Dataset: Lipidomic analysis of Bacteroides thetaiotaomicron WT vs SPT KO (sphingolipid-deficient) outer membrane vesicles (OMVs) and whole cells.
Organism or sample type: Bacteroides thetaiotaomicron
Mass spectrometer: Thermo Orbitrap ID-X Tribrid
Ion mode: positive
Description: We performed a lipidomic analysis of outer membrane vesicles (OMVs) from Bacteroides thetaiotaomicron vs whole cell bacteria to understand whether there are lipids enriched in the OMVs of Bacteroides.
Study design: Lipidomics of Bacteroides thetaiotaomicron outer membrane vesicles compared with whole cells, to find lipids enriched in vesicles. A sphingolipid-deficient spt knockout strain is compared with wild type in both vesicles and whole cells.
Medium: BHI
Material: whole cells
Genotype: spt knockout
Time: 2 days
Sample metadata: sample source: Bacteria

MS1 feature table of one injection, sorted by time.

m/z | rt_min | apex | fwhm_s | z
232.928 | 12.95 | 1.1e5 | 2 | -
532.830 | 12.95 | 6.5e4 | 15 | -
324.952 | 12.96 | 2.3e5 | 125 | -
607.826 | 12.96 | 5.1e4 | 2 | -
648.958 | 12.96 | 6.8e4 | 21 | -
699.790 | 12.96 | 5.9e4 | 13 | -
672.829 | 12.96 | 5.2e4 | 22 | -
1279.939 | 12.97 | 1.0e5 | 20 | -
1296.907 | 12.97 | 1.0e5 | 16 | -
863.743 | 12.98 | 5.4e4 | 3 | -
690.788 | 12.98 | 5.4e4 | 2 | -
1275.987 | 12.99 | 1.4e5 | 16 | -
232.928 | 12.99 | 1.2e5 | 2 | -
980.699 | 12.99 | 5.3e4 | 4 | -
804.249 | 12.99 | 5.1e4 | 4 | -
521.852 | 12.99 | 5.0e4 | 3 | -
286.898 | 12.99 | 4.8e4 | 8 | -
669.790 | 12.99 | 5.1e4 | 4 | -
751.769 | 12.99 | 4.9e4 | 4 | -
867.735 | 12.99 | 4.9e4 | 3 | -
1257.957 | 13.01 | 2.4e5 | 19 | 1
667.931 | 13.01 | 5.3e4 | 13 | -
745.775 | 13.01 | 5.2e4 | 7 | -
1295.904 | 13.01 | 1.2e5 | 21 | -
539.838 | 13.01 | 5.6e4 | 2 | -
743.775 | 13.01 | 5.6e4 | 10 | -
361.866 | 13.01 | 5.0e4 | 5 | -
878.722 | 13.01 | 4.9e4 | 2 | -
232.928 | 13.02 | 1.4e5 | 3 | -
248.966 | 13.02 | 1.2e5 | 139 | -
272.295 | 13.02 | 7.2e4 | 133 | -
528.856 | 13.02 | 5.0e4 | 7 | -
813.762 | 13.02 | 4.9e4 | 4 | -
428.911 | 13.02 | 4.7e4 | 25 | -
648.457 | 13.03 | 8.5e4 | 19 | -
901.733 | 13.03 | 5.0e4 | 4 | -
641.816 | 13.03 | 6.6e4 | 36 | -
638.810 | 13.03 | 6.3e4 | 4 | -
693.774 | 13.03 | 5.2e4 | 4 | -
702.786 | 13.04 | 6.3e4 | 14 | -
236.072 | 13.05 | 7.4e4 | 58 | -
514.844 | 13.05 | 5.8e4 | 6 | -
468.867 | 13.05 | 2.9e5 | 234 | -
677.786 | 13.05 | 6.0e4 | 22 | -
417.870 | 13.05 | 5.5e4 | 4 | -
649.788 | 13.05 | 4.8e4 | 2 | -
776.794 | 13.06 | 5.2e4 | 6 | -
537.395 | 13.07 | 6.4e4 | 68 | -
559.846 | 13.07 | 5.4e4 | 4 | -
892.734 | 13.07 | 5.3e4 | 3 | -
774.760 | 13.07 | 5.0e4 | 11 | -
651.810 | 13.08 | 7.0e4 | 5 | -
683.782 | 13.08 | 5.7e4 | 7 | -
680.828 | 13.08 | 5.7e4 | 49 | -
717.776 | 13.08 | 5.5e4 | 12 | -
361.866 | 13.08 | 4.8e4 | 4 | -
443.869 | 13.09 | 1.1e5 | 94 | -
926.727 | 13.09 | 5.9e4 | 11 | -
539.838 | 13.09 | 5.4e4 | 4 | -
379.927 | 13.09 | 5.1e4 | 5 | -
566.823 | 13.10 | 7.3e4 | 8 | -
838.760 | 13.10 | 4.7e4 | 5 | -
268.926 | 13.10 | 7.3e4 | 52 | -
421.233 | 13.10 | 6.9e4 | 66 | -
490.881 | 13.10 | 4.9e4 | 31 | -
590.826 | 13.11 | 1.2e5 | 75 | -
757.757 | 13.11 | 5.8e4 | 26 | -
867.736 | 13.11 | 5.1e4 | 4 | -
232.928 | 13.12 | 1.3e5 | 5 | -
392.940 | 13.12 | 1.3e5 | 105 | -
604.842 | 13.12 | 8.5e4 | 79 | -
514.899 | 13.12 | 6.6e4 | 80 | -
533.812 | 13.12 | 5.2e4 | 13 | -
625.827 | 13.12 | 4.9e4 | 16 | -
375.882 | 13.12 | 5.1e4 | 63 | -
547.828 | 13.12 | 5.1e4 | 4 | -
276.938 | 13.12 | 5.0e4 | 21 | -
628.818 | 13.12 | 4.8e4 | 2 | -
381.298 | 13.13 | 6.6e4 | 87 | -
814.771 | 13.13 | 5.5e4 | 2 | -
652.515 | 13.13 | 4.9e4 | 15 | -
676.771 | 13.14 | 5.4e4 | 3 | -
676.789 | 13.14 | 6.7e4 | 6 | -
549.829 | 13.15 | 5.9e4 | 3 | -
719.797 | 13.15 | 5.1e4 | 3 | -
565.828 | 13.16 | 6.5e4 | 24 | -
695.786 | 13.16 | 5.3e4 | 14 | -
571.856 | 13.16 | 4.9e4 | 7 | -
446.911 | 13.16 | 1.9e5 | 94 | -
316.953 | 13.16 | 8.3e4 | 65 | -
842.749 | 13.16 | 5.2e4 | 3 | -
487.859 | 13.16 | 4.8e4 | 4 | -
403.854 | 13.17 | 4.8e4 | 13 | -
400.938 | 13.18 | 6.4e4 | 67 | -
620.825 | 13.19 | 5.6e4 | 9 | -
649.788 | 13.20 | 5.4e4 | 7 | -
750.738 | 13.20 | 4.9e4 | 9 | -
607.800 | 13.20 | 4.8e4 | 14 | -
232.928 | 13.20 | 1.7e5 | 6 | -
795.754 | 13.20 | 7.7e4 | 5 | -
770.773 | 13.20 | 6.5e4 | 35 | -
644.857 | 13.20 | 6.3e4 | 65 | -
634.797 | 13.21 | 6.8e4 | 13 | -
647.811 | 13.21 | 6.4e4 | 11 | -
572.826 | 13.21 | 5.0e4 | 2 | -
802.788 | 13.21 | 5.1e4 | 6 | -
443.304 | 13.22 | 2.4e5 | 107 | -
652.797 | 13.22 | 2.2e5 | 144 | -
598.825 | 13.22 | 2.1e5 | 139 | -
833.745 | 13.22 | 5.6e4 | 12 | -
536.854 | 13.23 | 1.6e5 | 176 | -
522.897 | 13.23 | 1.3e5 | 69 | -
696.782 | 13.23 | 9.3e4 | 36 | -
559.845 | 13.23 | 6.0e4 | 17 | -
628.794 | 13.23 | 7.3e4 | 14 | -
619.810 | 13.23 | 6.1e4 | 3 | -
393.892 | 13.23 | 4.8e4 | 7 | -
627.799 | 13.24 | 8.1e4 | 48 | -
243.952 | 13.24 | 7.9e4 | 47 | -
1203.336 | 13.25 | 2.8e5 | 4 | 1
244.264 | 13.25 | 1.3e5 | 181 | -
1202.335 | 13.25 | 2.1e5 | 4 | -
788.772 | 13.25 | 8.0e4 | 70 | -
584.809 | 13.26 | 2.6e5 | 145 | -
256.965 | 13.27 | 2.1e5 | 122 | -
511.856 | 13.27 | 9.1e4 | 72 | -
651.810 | 13.27 | 8.2e4 | 7 | -
891.719 | 13.27 | 6.1e4 | 3 | -
460.927 | 13.27 | 5.8e4 | 22 | -
832.742 | 13.27 | 5.2e4 | 6 | -
1068.669 | 13.27 | 5.2e4 | 3 | -
1026.685 | 13.27 | 5.1e4 | 3 | -
570.823 | 13.27 | 5.1e4 | 3 | -
318.876 | 13.27 | 2.7e5 | 168 | -
717.775 | 13.27 | 6.3e4 | 3 | -
897.735 | 13.27 | 5.1e4 | 4 | -
776.794 | 13.27 | 5.0e4 | 7 | -
920.711 | 13.28 | 7.6e4 | 9 | -
757.757 | 13.28 | 6.1e4 | 11 | -
572.826 | 13.28 | 5.7e4 | 5 | -
582.832 | 13.28 | 5.1e4 | 3 | -
1014.697 | 13.29 | 6.8e4 | 11 | -
980.700 | 13.29 | 6.4e4 | 15 | -
449.886 | 13.29 | 6.0e4 | 6 | -
974.683 | 13.29 | 5.8e4 | 7 | -
680.480 | 13.29 | 5.4e4 | 2 | -
547.827 | 13.29 | 5.5e4 | 11 | -
628.818 | 13.29 | 5.1e4 | 8 | -
859.606 | 13.30 | 1.6e5 | 72 | -
906.695 | 13.30 | 8.2e4 | 21 | -
741.770 | 13.30 | 5.3e4 | 6 | -
814.770 | 13.30 | 5.2e4 | 8 | -
724.786 | 13.30 | 5.1e4 | 3 | -
232.928 | 13.31 | 1.7e5 | 5 | -
764.769 | 13.31 | 5.6e4 | 7 | -
528.841 | 13.31 | 5.2e4 | 4 | -
605.794 | 13.31 | 5.1e4 | 4 | -
699.790 | 13.32 | 8.7e4 | 15 | -
689.770 | 13.32 | 5.6e4 | 15 | -
824.742 | 13.32 | 5.2e4 | 27 | -
708.803 | 13.32 | 4.8e4 | 5 | -
673.782 | 13.33 | 5.4e4 | 4 | -
810.786 | 13.33 | 5.1e4 | 19 | -
314.930 | 13.33 | 4.9e4 | 4 | -
290.296 | 13.33 | 8.3e4 | 136 | -
829.748 | 13.33 | 6.0e4 | 2 | -
872.729 | 13.33 | 5.1e4 | 4 | -
505.840 | 13.34 | 8.0e4 | 49 | -
714.826 | 13.34 | 7.6e4 | 42 | -
555.846 | 13.34 | 5.1e4 | 12 | -
232.928 | 13.34 | 1.8e5 | 3 | -
481.854 | 13.34 | 8.2e4 | 41 | -
668.805 | 13.34 | 5.6e4 | 3 | -
427.282 | 13.34 | 5.1e4 | 34 | -
863.741 | 13.34 | 4.8e4 | 7 | -
892.736 | 13.34 | 4.8e4 | 11 | -
702.785 | 13.35 | 5.8e4 | 8 | -
833.745 | 13.35 | 5.4e4 | 4 | -
798.763 | 13.35 | 4.8e4 | 4 | -
640.815 | 13.36 | 5.3e4 | 29 | -
733.784 | 13.36 | 4.9e4 | 7 | -
419.883 | 13.36 | 4.7e4 | 9 | -
469.329 | 13.36 | 1.1e5 | 55 | -
758.777 | 13.36 | 6.6e4 | 5 | -
570.458 | 13.36 | 6.5e4 | 102 | -
1272.975 | 13.37 | 8.4e4 | 16 | -
311.940 | 13.37 | 6.9e4 | 63 | -
598.883 | 13.37 | 4.9e4 | 5 | -
232.928 | 13.38 | 1.9e5 | 2 | -
457.272 | 13.38 | 1.8e5 | 113 | -
313.911 | 13.38 | 9.7e4 | 82 | -
550.870 | 13.38 | 7.9e4 | 109 | -
693.774 | 13.38 | 6.7e4 | 12 | -
498.859 | 13.38 | 6.2e4 | 39 | -
875.733 | 13.38 | 5.3e4 | 4 | -
724.786 | 13.38 | 4.7e4 | 2 | -
647.811 | 13.38 | 6.7e4 | 12 | -
804.768 | 13.38 | 6.4e4 | 27 | -
570.823 | 13.38 | 6.1e4 | 6 | -
613.817 | 13.39 | 9.8e4 | 7 | -
